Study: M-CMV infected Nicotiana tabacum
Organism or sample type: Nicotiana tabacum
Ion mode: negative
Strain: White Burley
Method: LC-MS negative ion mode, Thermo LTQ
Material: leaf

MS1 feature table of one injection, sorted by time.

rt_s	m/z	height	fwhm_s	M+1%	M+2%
342	978.9	3.8e3	5	76	-
342	420.6	3.2e3	15	-	-
342	343.5	3.1e3	5	-	-
342	970.7	2.5e3	6	-	-
342	729.8	2.5e3	11	-	-
342	535.6	2.0e3	6	-	-
342	811.7	1.9e3	3	-	-
342	669.8	1.7e3	3	-	-
342	912.6	1.6e3	3	-	-
342	909.3	1.4e3	4	-	-
343	838.4	3.8e3	3	-	-
343	814.7	3.5e3	2	-	-
343	968.8	3.4e3	4	-	-
343	673.9	2.9e3	6	-	-
343	983.4	2.5e3	7	-	-
343	523.4	2.5e3	4	-	-
343	869.3	2.4e3	3	-	-
343	694.6	2.3e3	6	-	-
343	653.9	2.2e3	5	-	-
343	182.1	2.0e3	7	-	-
343	361.6	1.9e3	5	-	-
343	921.5	1.4e3	5	-	-
343	499.6	5.0e3	2	-	-
343	662.7	4.8e3	6	-	-
343	943.7	4.0e3	4	-	-
343	689.0	3.4e3	6	-	-
343	609.4	2.5e3	9	-	-
343	971.8	2.5e3	7	-	-
343	390.4	2.3e3	2	-	-
343	313.4	2.0e3	3	-	-
343	702.1	1.7e3	4	-	-
343	564.8	1.1e3	3	-	-
343	583.8	1.1e3	4	-	-
343	721.6	5.4e3	4	-	-
343	374.6	3.5e3	6	-	-
343	837.4	3.5e3	5	-	-
343	871.6	3.2e3	3	-	-
343	479.5	2.4e3	17	-	-
343	398.8	2.4e3	3	-	-
343	541.5	2.2e3	4	-	-
343	933.7	2.1e3	6	-	-
343	695.7	1.9e3	5	-	-
343	657.1	1.8e3	3	-	-
343	312.7	1.7e3	6	-	-
343	805.4	1.6e3	4	-	-
343	212.2	1.3e3	3	-	-
344	710.6	6.7e3	4	-	-
344	749.6	5.0e3	3	-	-
344	966.6	4.0e3	2	-	-
344	419.5	3.3e3	5	-	-
344	524.5	2.9e3	3	-	-
344	211.2	2.7e3	10	-	-
344	264.3	2.3e3	7	-	-
344	706.2	1.9e3	3	-	-
344	897.6	1.8e3	3	-	-
344	812.9	1.7e3	3	-	-
344	608.8	1.3e3	5	-	-
344	413.5	1.2e3	8	-	-
344	855.7	4.3e3	3	-	-
344	384.0	4.1e3	3	-	-
344	682.8	3.7e3	3	-	-
344	369.5	2.8e3	3	-	-
344	642.3	1.9e3	4	-	-
344	554.7	1.6e3	5	-	-
344	726.7	1.4e3	5	-	-
344	993.0	1.0e3	4	-	-
345	259.4	5.7e3	2	-	-
345	350.5	4.8e3	2	-	-
345	696.6	3.8e3	3	-	-
345	426.9	2.1e3	6	-	-
345	630.7	1.6e3	3	-	-
345	360.3	6.4e3	3	-	-
345	417.5	6.3e3	36	-	-
345	339.5	6.2e3	3	29	-
345	762.8	5.7e3	8	-	-
345	857.8	5.7e3	5	-	-
345	308.5	5.6e3	3	-	-
345	993.9	5.2e3	3	-	-
345	233.3	5.1e3	3	-	-
345	632.8	4.1e3	26	-	-
345	814.0	2.7e3	4	-	-
345	309.5	2.6e3	5	-	-
345	613.5	2.4e3	7	-	-
345	542.6	1.9e3	3	-	-
345	156.1	1.8e3	3	-	-
345	191.2	1.7e3	9	-	-
345	891.6	1.6e3	5	-	-
345	969.4	1.4e3	4	-	-
345	957.8	1.0e3	4	-	-
346	448.6	6.2e3	18	-	-
346	433.5	5.5e3	4	-	-
346	383.6	5.3e3	3	-	-
346	835.8	4.3e3	5	-	-
346	301.3	2.9e3	3	-	-
346	368.4	2.3e3	7	-	-
346	915.8	2.0e3	4	-	-
346	501.5	1.5e3	3	-	-
346	967.8	5.1e3	2	-	-
346	721.8	4.8e3	8	-	-
346	239.1	4.1e3	3	-	-
